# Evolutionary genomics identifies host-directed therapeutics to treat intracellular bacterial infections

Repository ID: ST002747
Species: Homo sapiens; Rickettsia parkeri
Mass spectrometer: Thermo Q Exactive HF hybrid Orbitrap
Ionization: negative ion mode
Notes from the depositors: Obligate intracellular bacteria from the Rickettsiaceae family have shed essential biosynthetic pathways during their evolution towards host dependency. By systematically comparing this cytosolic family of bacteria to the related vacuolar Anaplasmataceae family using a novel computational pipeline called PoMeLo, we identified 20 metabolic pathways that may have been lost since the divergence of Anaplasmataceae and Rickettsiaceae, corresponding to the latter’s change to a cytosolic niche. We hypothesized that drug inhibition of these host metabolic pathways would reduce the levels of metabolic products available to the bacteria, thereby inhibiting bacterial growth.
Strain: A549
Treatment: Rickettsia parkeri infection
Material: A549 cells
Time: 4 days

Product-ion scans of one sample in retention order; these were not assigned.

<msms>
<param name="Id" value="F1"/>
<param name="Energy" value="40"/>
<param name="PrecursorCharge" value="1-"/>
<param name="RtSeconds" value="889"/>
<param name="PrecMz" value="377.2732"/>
<mass>60.146 70.420 115.409 118.187 151.680 158.726 221.289 243.878 266.408 301.776</mass>
<ab>7865 7948 9999 8012 8329 7616 8427 8739 8544 9726</ab>
</msms>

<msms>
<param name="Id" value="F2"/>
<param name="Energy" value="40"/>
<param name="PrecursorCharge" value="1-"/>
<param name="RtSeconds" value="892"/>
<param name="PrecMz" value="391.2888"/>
<mass>59.012 183.095 250.041 266.198 301.800 372.944</mass>
<ab>9999 559 488 467 798 486</ab>
</msms>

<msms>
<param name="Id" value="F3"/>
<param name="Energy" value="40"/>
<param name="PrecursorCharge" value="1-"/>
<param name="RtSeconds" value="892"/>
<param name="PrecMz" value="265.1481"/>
<mass>51.342 83.353 96.959 265.148</mass>
<ab>694 748 9257 9999</ab>
</msms>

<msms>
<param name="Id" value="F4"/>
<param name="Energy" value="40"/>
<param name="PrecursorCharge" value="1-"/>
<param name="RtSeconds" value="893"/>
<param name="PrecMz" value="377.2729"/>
<mass>57.071 93.935 207.059 301.806 316.154</mass>
<ab>7509 6371 6576 9999 7436</ab>
</msms>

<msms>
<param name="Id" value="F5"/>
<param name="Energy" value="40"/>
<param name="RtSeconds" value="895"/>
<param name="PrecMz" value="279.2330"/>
<mass>84.811 90.094 122.646 264.427 273.879 279.233</mass>
<ab>545 581 548 615 638 9999</ab>
</msms>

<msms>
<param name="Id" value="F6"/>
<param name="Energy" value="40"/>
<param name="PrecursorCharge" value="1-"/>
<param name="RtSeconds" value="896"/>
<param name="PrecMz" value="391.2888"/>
<mass>59.013 86.022 99.883 197.930 269.885 301.799</mass>
<ab>9999 508 565 545 520 1095</ab>
</msms>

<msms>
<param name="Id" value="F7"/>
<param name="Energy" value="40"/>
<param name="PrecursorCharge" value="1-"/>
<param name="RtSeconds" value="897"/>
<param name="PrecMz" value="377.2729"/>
<mass>140.131 250.986 301.798 305.329 353.260</mass>
<ab>5654 4980 9999 5410 5551</ab>
</msms>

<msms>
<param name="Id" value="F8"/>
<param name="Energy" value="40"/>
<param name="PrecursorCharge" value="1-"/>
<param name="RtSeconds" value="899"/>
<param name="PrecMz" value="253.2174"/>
<mass>203.810 253.217</mass>
<ab>192 9999</ab>
</msms>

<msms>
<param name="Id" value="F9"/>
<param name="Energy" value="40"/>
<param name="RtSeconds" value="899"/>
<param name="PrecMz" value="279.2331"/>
<mass>108.090 115.653 169.108 177.450 279.233</mass>
<ab>486 503 509 532 9999</ab>
</msms>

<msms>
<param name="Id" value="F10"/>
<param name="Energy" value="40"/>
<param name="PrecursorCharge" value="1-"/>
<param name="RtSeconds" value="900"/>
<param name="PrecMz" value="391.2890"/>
<mass>59.013 150.886 181.199 301.787</mass>
<ab>9999 545 426 975</ab>
</msms>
